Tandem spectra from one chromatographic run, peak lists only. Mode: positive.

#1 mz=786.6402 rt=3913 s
183.9921:28
294.1930:3
311.1222:3
312.1832:5
313.2134:2
364.2328:12
392.2630:23
395.3196:8
423.4273:6
439.3862:26
440.3859:48
441.3667:29
487.4544:3
489.3934:32
491.3979:15
515.4210:3
540.4597:4
541.3998:5
568.4294:2
569.5123:4
571.5369:4
596.4902:4
597.4834:26
599.4484:18
645.6942:2
751.6082:8
768.6527:13
769.6478:100

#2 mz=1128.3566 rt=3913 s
311.2608:12
407.4715:11
474.2425:16
491.4498:14
498.3279:23
500.4286:23
501.4804:38
504.6735:24
506.7161:13
527.4552:17
541.6191:11
545.4810:21
563.0242:11
564.4260:13
681.1735:14
740.6519:12
745.2128:16
766.6755:14
812.5774:12
829.2838:12
945.0325:15
949.4282:12
1025.8812:14
1051.2920:100
1056.9296:16
1109.9370:35
1110.9412:42
1111.9501:11

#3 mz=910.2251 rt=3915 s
149.0435:34
167.0539:13
209.0095:12
209.0458:28
211.0254:26
221.0821:26
223.0617:100
225.0408:95
227.0201:41
239.0932:14
266.9970:12
267.0341:14
268.9762:10
269.0125:40
270.9919:15
281.0485:26
283.0280:82
285.0072:55
285.0437:31
299.0591:49
327.0359:21
341.0498:24
342.9939:17
344.9753:21
355.0678:12
359.0255:31
400.9842:9
418.9914:9

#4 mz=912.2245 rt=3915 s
193.0379:18
207.0187:53
207.9967:23
221.1108:18
252.9594:57
254.9878:19
267.0533:100
268.0204:33
269.0647:28
281.0013:40
282.0792:18
283.0011:22
327.0071:42
328.0341:19
329.0222:18
341.0230:65
342.0913:20
343.1063:25
401.1141:25
402.1132:14
403.0793:22
415.0736:31
417.0865:14
565.4674:23
625.6002:33
639.6371:21
894.8789:14
895.8552:30

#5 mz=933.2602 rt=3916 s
333.2788:12
577.5941:12
578.5663:11
593.3112:15
610.4251:16
618.9890:37
623.6627:17
628.6554:14
635.5676:15
648.5759:14
649.5303:16
653.6736:22
659.5231:12
675.6313:26
676.5646:15
677.6705:33
754.6067:13
756.8210:11
872.4749:14
873.5692:23
879.7932:11
896.8251:17
897.8468:16
898.7584:17
899.8585:20
915.0746:29
915.8466:100
916.7289:26

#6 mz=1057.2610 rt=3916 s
105.0153:2
142.0662:2
149.0429:3
163.0590:4
184.0718:12
223.0619:19
224.0621:4
225.0414:4
237.0773:100
238.0773:21
239.0736:13
242.2918:2
311.0948:3
392.2978:2
818.5720:2
921.6771:2

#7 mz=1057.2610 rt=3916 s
236.9883:100
238.0926:33
239.0339:22
250.8932:5
266.9971:6
281.0489:10
311.1098:15
311.9985:7
322.3416:6
327.0370:6
340.9503:9
342.0468:7
354.9865:13
356.0336:7
357.0078:6
371.0741:14
373.0477:6
416.0295:6
429.0794:14
430.1375:9
431.0472:6
445.0995:7
447.1758:5
457.2224:6
459.1029:5
520.1476:5
535.2112:8
1039.3857:16

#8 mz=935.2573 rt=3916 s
267.1517:18
573.5184:57
574.5607:17
575.5027:21
589.4893:56
590.4320:24
599.8381:16
623.5911:64
624.5275:18
637.4193:19
643.6305:14
646.3368:16
651.6238:22
661.5151:45
662.5625:27
678.5925:15
773.9683:16
858.1377:16
875.8119:30
876.7728:25
899.2415:21
900.0383:68
900.8527:100
903.8215:15
916.8196:44
917.7089:79
918.6816:33
925.9307:16

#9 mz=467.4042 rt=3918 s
95.0972:3
109.0556:31
123.0918:14
137.0743:8
165.1362:5
183.0899:59
184.0323:5
193.2056:3
211.1212:72
212.1655:6
449.1902:3
467.4006:100

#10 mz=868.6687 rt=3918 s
183.9902:100
683.6520:10
727.6362:18
850.7893:3

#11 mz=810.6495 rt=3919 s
184.0233:13
293.1715:4
311.1893:9
465.3783:100
466.0672:5
489.3780:5
491.3920:6
537.4505:6
539.3716:7
545.5242:2
565.4572:4
567.4244:3
593.4911:7
621.5018:10
669.6938:3
750.5936:5
751.5682:13
793.0355:3
793.6537:28

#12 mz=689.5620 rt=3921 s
433.3267:3
439.3686:8
461.3670:49
462.3495:5
467.4123:16
468.3870:2
489.3841:100
490.3775:12
495.4420:3
517.4152:16
518.3790:2
689.5522:95

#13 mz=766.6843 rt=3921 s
184.0338:25
264.3096:2
439.4231:5
441.0109:2
462.3466:7
484.0042:3
487.3950:3
488.4020:4
489.3904:5
509.3929:4
510.4179:4
538.4127:10
565.5202:6
566.4780:15
567.6000:4
568.3993:3
593.6345:3
594.5444:6
595.5757:5
596.4901:5
625.5034:100
642.6578:4
706.5663:4
707.5374:10
723.5933:3
731.6167:5
748.5114:10
749.6309:4

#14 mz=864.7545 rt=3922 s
184.0331:6
537.4165:2
561.3728:3
565.5177:3
566.4871:9
567.4943:9
575.5410:4
576.5212:10
577.4872:14
589.4843:5
590.4539:14
591.5457:19
679.6377:2
681.6256:13
693.4968:2
723.6194:6
804.5751:4
805.5997:100
806.6333:8
846.6891:3
847.7350:4

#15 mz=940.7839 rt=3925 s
355.1368:8
522.5535:11
540.5135:48
577.5391:12
593.5558:17
594.5142:31
595.6227:33
601.7869:8
617.5901:23
618.6187:10
623.5779:12
624.5366:17
625.5535:42
641.6124:21
642.6549:13
643.6057:18
666.6047:20
667.5817:31
684.6229:13
685.5094:14
757.8708:10
877.7878:14
880.6743:34
881.6069:54
882.6433:20
905.8035:100
922.7755:55
923.7759:80

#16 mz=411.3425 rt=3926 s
93.0920:3
95.0831:37
109.0713:29
137.0600:9
155.0842:84
165.1491:6
183.1542:100
217.0421:5
393.3296:4
411.3468:59

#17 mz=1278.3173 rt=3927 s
280.8951:4
282.1407:19
325.1934:49
328.1289:7
341.0304:50
341.8512:7
355.1507:72
356.3007:31
371.1741:58
372.1248:17
429.1070:26
430.3673:8
445.0967:100
519.3069:32
644.2858:7
649.5484:11
668.5172:24
672.3580:13
696.5342:7
802.9032:5
1027.5068:9
1054.0464:16
1098.3867:9
1188.9342:17
1202.9072:12
1219.2430:18
1244.7473:13

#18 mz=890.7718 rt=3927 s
124.9992:3
146.9807:17
184.0718:100
685.6092:7
707.5884:21
749.6418:2

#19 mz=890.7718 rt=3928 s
184.0618:10
549.6089:3
563.6018:2
575.5687:3
576.5245:3
577.4977:6
589.5668:9
590.6453:17
591.5885:19
592.5107:9
593.5906:11
601.5708:3
602.5273:12
603.6187:13
616.6212:4
617.5923:4
634.3728:3
705.6080:5
707.5693:16
708.5665:3
749.7336:28
827.7916:3
831.5790:100
832.5839:19
855.7323:13
872.8120:10
873.6472:11
890.7688:10

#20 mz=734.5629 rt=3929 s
184.0441:100
233.1069:5
461.4657:3
467.4252:78
489.4482:7
495.4772:6
496.4444:2
517.4115:10
521.5574:3
545.4846:3
549.5651:3
699.5387:3
717.5925:7

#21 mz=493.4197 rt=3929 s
107.1314:4
109.0586:21
111.1169:4
121.0516:15
123.0635:14
135.0589:20
137.0707:12
149.0980:13
151.1394:4
153.0484:4
155.0981:17
163.1285:4
165.1840:6
183.1054:65
191.1421:5
209.0984:5
211.1029:10
219.1511:20
229.1548:4
237.1965:100
247.2009:7
257.2064:14
265.1930:37
293.2145:11
321.2402:11
419.3669:12
448.3987:11
475.4654:4

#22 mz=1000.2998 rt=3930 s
98.9498:2
115.1452:2
184.0722:15
185.2249:2
206.8149:3
207.8204:3
223.0629:11
225.0585:3
237.0775:100
238.0783:40
239.0741:46
240.0758:7
312.0992:3
313.0919:5
586.8501:3
802.6322:3
896.5323:3

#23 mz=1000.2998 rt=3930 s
237.0311:100
238.0106:47
238.9829:48
240.0801:17
281.1053:7
283.0673:6
311.1064:12
312.1425:6
313.0196:11
357.0510:8
358.0138:6
371.0062:5
372.2045:6
373.1236:8
387.1519:5
430.1395:7
431.0975:9
447.1345:9
505.1574:5
535.2209:5
609.3148:5
611.2320:6
816.7867:27
817.7455:11
893.2654:13
981.2797:20
982.0463:6
982.8828:5

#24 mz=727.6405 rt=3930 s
229.2639:9
364.2964:31
365.3013:43
366.3116:22
411.2503:18
432.4803:10
439.4375:33
440.4377:39
441.4950:15
443.4343:10
445.2866:9
467.5228:23
482.4522:12
495.4545:11
510.4780:33
527.3164:11
545.5385:20
555.5502:9
586.6250:44
611.4607:10
625.6371:20
629.5549:15
667.8101:19
668.4630:51
669.5243:100
692.5907:17
709.6282:97
710.6060:33

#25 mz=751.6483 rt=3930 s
184.0644:22
360.4310:8
364.2946:90
365.2678:100
366.1812:16
387.3133:27
388.3506:57
390.2999:39
391.3309:40
412.4782:8
413.3872:11
432.7293:9
433.4886:8
467.5614:8
494.5997:9
495.6007:10
496.7156:8
497.4070:9
505.4971:29
523.5275:31
541.5726:16
561.5800:8
569.5048:8
579.5515:8
610.6509:16
627.6972:67
733.6418:57
734.5958:42

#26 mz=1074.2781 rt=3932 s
114.0335:3
163.0816:3
223.0634:6
237.0772:100
238.0781:39
239.0739:41
240.0736:7
304.2883:3
356.0610:3
370.9085:3
381.1613:3
387.0010:3
433.7018:3
434.1934:3
452.1801:4
471.3362:4
495.4237:4

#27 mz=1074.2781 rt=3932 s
237.0145:100
238.0856:63
239.0400:58
240.0895:11
282.9460:6
311.1605:21
312.2490:7
313.1059:24
314.1694:8
325.2115:7
341.1480:10
355.0973:22
356.1240:8
357.2358:28
371.1672:17
372.1442:16
385.2333:7
386.2065:8
429.1876:11
431.0599:32
447.2029:20
458.7868:9
462.1155:8
504.1472:9
505.1996:18
521.2428:7
607.3093:6
683.0620:9

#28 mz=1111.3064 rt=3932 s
350.2939:16
485.3235:24
500.2571:48
503.3144:27
505.2668:30
508.2359:21
528.3987:22
560.5277:19
563.2017:23
583.4617:40
598.4662:20
631.7403:18
642.3857:25
670.6290:29
750.6140:43
796.3839:22
825.7593:26
917.7261:23
923.0869:31
927.7368:45
1011.9078:22
1050.6963:56
1051.9078:20
1065.2419:54
1074.4067:42
1081.6052:40
1092.9763:100
1093.9115:89

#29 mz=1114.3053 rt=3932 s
239.2513:31
311.1044:22
341.0960:17
355.3971:19
461.2762:18
488.3643:3
516.4620:10
532.4940:10
565.3607:6
609.2289:3
713.7963:20
780.6863:44
828.5563:16
833.5007:7
956.0049:4
1037.1005:9
1043.9197:5
1065.2198:100
1069.8403:15
1096.0763:14

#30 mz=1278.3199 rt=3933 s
281.3290:22
325.0390:26
327.0594:7
341.0746:100
342.0385:13
355.0163:50
371.3886:4
415.0010:8
429.0842:35
445.0995:67
446.6571:5
519.2498:10
567.4355:8
623.3042:11
668.5095:9
676.5140:15
678.3469:12
698.4449:8
784.6251:18
839.7698:11
864.6050:15
886.8419:8
962.2247:21
1037.6405:8
1138.2267:15
1260.8379:11

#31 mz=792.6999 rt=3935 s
100.1114:100
124.9994:3
184.0718:90
185.0753:15
186.0761:8
651.5237:4

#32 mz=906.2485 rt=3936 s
149.0437:46
167.0541:18
184.0721:3
209.0092:2
221.0826:55
225.0409:41
227.0202:2
239.0930:37
268.9758:2
281.0488:30
285.0076:34
295.1007:5
299.0592:56
324.9819:3
341.0154:43
344.9736:9
355.0672:100
359.0256:98
400.9810:12
415.0334:19
418.9915:11
429.0851:30
475.0008:5

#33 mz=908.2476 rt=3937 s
149.0438:67
167.0542:25
221.0822:69
222.0841:16
223.0791:17
225.0408:64
227.0367:12
239.0926:51
241.0891:14
281.0491:32
285.0075:46
299.0588:64
300.0600:19
301.0559:18
341.0150:44
342.0152:20
343.0148:16
344.9745:12
355.0670:100
356.0683:46
357.0655:54
359.0256:100
360.0256:48
361.0240:45
415.0333:18
429.0854:34
430.0872:15
431.0832:21

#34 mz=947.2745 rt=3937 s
193.0133:18
280.9847:34
293.1938:22
386.3226:100
447.1824:20
502.3708:31
577.5020:24
581.4685:32
589.3672:35
618.5825:18
642.5477:44
663.8800:27
666.5092:60
674.4866:6
691.8135:22
778.7365:12
791.8839:40
797.5697:16
884.7467:38
887.4987:6
914.6635:32
928.7169:76

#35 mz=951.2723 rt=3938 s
237.1397:20
253.2078:34
267.2962:22
287.0825:20
332.2926:19
334.3989:25
445.7793:41
501.5584:22
521.1852:52
523.6129:67
600.6569:62
620.3091:27
625.8372:18
645.6855:23
668.5977:84
669.7064:100
670.5946:28
809.7524:42
822.7853:36
826.8986:35
874.1493:67
891.6180:25
892.8552:28
905.9374:37
907.6951:40
919.7864:54
932.8965:67
933.7040:45

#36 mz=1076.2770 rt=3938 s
92.9688:4
125.9259:5
127.8723:5
133.1717:5
223.0613:11
230.0919:7
237.0770:100
238.0774:52
239.0735:69
240.0742:11
502.7821:5
673.8170:5
683.2433:5
807.4560:8

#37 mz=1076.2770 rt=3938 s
236.9844:100
238.0522:87
239.0422:99
240.1207:36
241.1096:10
242.1046:7
268.9463:14
281.0519:12
283.0898:7
311.0668:27
313.1223:19
314.1782:8
315.1158:16
328.1745:11
356.1360:13
357.0203:12
358.0922:11
370.8397:8
372.0817:16
373.1265:17
374.1415:11
375.2441:9
430.0894:8
432.1681:11
450.1918:9
506.1705:7
1044.3138:7
1058.0721:13

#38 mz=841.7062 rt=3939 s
183.9753:100
184.8021:2
513.5031:4
561.4552:3
656.5393:6
669.4661:6
781.9740:2
782.6809:7
823.6814:26

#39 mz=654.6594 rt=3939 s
95.0850:2
266.2822:9
267.2854:11
268.2892:4
284.2925:16
285.2957:23
286.2992:8
302.3024:2
303.3062:4
368.3857:5
369.3892:12
370.3923:7
618.6406:7
636.6513:100

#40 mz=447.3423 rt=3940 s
85.0970:20
99.0719:17
141.0904:70
148.9798:5
289.1110:100
307.1201:35
429.3723:2
431.0531:7

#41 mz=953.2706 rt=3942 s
221.0085:47
280.9739:48
281.9610:38
333.3285:94
343.8519:50
356.2430:32
356.9460:49
359.7980:25
429.1895:65
447.1200:43
609.3811:28
630.7317:45
645.6014:57
670.5640:41
672.5228:33
676.7031:35
714.6051:25
717.5364:54
800.9810:32
855.3175:29
864.9647:31
893.4440:33
896.1433:27
910.8695:36
921.6958:49
934.8717:62
935.8190:100
936.7665:51

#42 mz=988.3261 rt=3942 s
281.0862:13
347.3444:22
403.4127:12
411.4082:13
428.3384:13
471.5450:11
494.4478:12
498.3340:11
626.4695:22
643.5670:46
659.4004:16
684.9242:24
685.6342:12
701.9084:18
730.5454:27
733.0455:12
766.5734:16
773.8634:15
803.4706:11
840.7219:12
899.6366:11
927.8147:19
928.6630:13
952.9375:15
953.7495:18
969.8043:87
970.8607:100
971.7444:56

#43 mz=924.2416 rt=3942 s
149.0437:36
167.0537:10
184.0715:17
207.0666:8
209.0104:10
209.0462:14
211.0252:18
221.0823:40
223.0619:91
225.0409:100
227.0203:30
239.0929:24
266.9970:7
267.0326:11
269.0124:19
270.9915:9
281.0486:36
283.0281:55
285.0074:38
285.0436:21
299.0591:67
327.0359:12
341.0502:21
342.9943:8
344.9766:10
355.0670:19
359.0256:29
400.9823:8

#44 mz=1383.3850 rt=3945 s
355.0725:39
369.0969:5
428.9397:5
504.2829:6
577.1187:12
1015.7543:12
1155.2166:7
1212.8049:5
1332.7435:20
1333.7693:47
1334.3778:100
1347.9215:21

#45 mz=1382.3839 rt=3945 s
281.0589:10
326.9878:3
341.0629:15
355.1239:12
358.9891:6
415.0443:3
427.2949:3
429.1062:23
445.1672:8
503.1458:8
519.3658:3
577.2327:2
646.6418:3
755.2582:5
782.6165:2
787.1826:2
872.7135:4
1021.1974:3
1111.2183:3
1321.3048:3
1331.8887:8
1332.5490:28
1333.3252:100
1346.2671:3
1347.1482:21

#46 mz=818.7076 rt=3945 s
183.9784:100
184.9705:18
185.9672:9
677.6211:3
799.7228:4
800.7052:16

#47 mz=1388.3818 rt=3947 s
357.2211:10
371.1758:6
432.1400:18
521.1055:5
757.2095:14
760.5562:5
1222.3510:5
1322.8849:43
1338.4470:9
1339.2820:100
1353.2308:24

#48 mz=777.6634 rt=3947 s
184.0027:20
185.1002:2
385.3802:4
386.4699:4
390.2184:3
392.3863:9
393.4417:5
632.7797:2
635.5660:2
636.6320:7
653.6506:18
654.6036:100
655.2524:3
759.5985:8
760.5383:8

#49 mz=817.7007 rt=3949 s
184.0160:100
185.0435:14
186.0190:5
676.7740:2
798.9752:3
799.7401:16

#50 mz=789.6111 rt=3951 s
184.0228:100
185.0166:15
440.4354:3
466.4477:2
467.4458:4
468.4175:4
520.4711:2
521.4303:4
522.5708:4
525.4951:2
572.5845:3
604.6534:3
648.6400:18
771.7784:8
772.7175:19

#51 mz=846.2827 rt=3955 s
96.0803:2
124.9494:2
147.0934:2
149.0435:55
167.0542:19
184.0717:91
185.0756:12
186.0765:6
218.0467:2
221.0825:100
221.2513:2
225.0410:93
227.0217:6
239.0929:63
281.0489:29
285.0035:4
295.1010:24
295.2220:3
299.0588:50
309.2167:3
313.1093:4
355.0664:11
369.1185:8
494.5841:2
503.2116:3
589.4695:7
595.3903:2
631.0672:3

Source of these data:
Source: Mus musculus
Strain: C57BL/6J
Material: lung
Method: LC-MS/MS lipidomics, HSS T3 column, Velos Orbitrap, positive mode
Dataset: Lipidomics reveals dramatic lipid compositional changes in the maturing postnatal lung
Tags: lipidomics, metabolomics, lung, development, proteomics
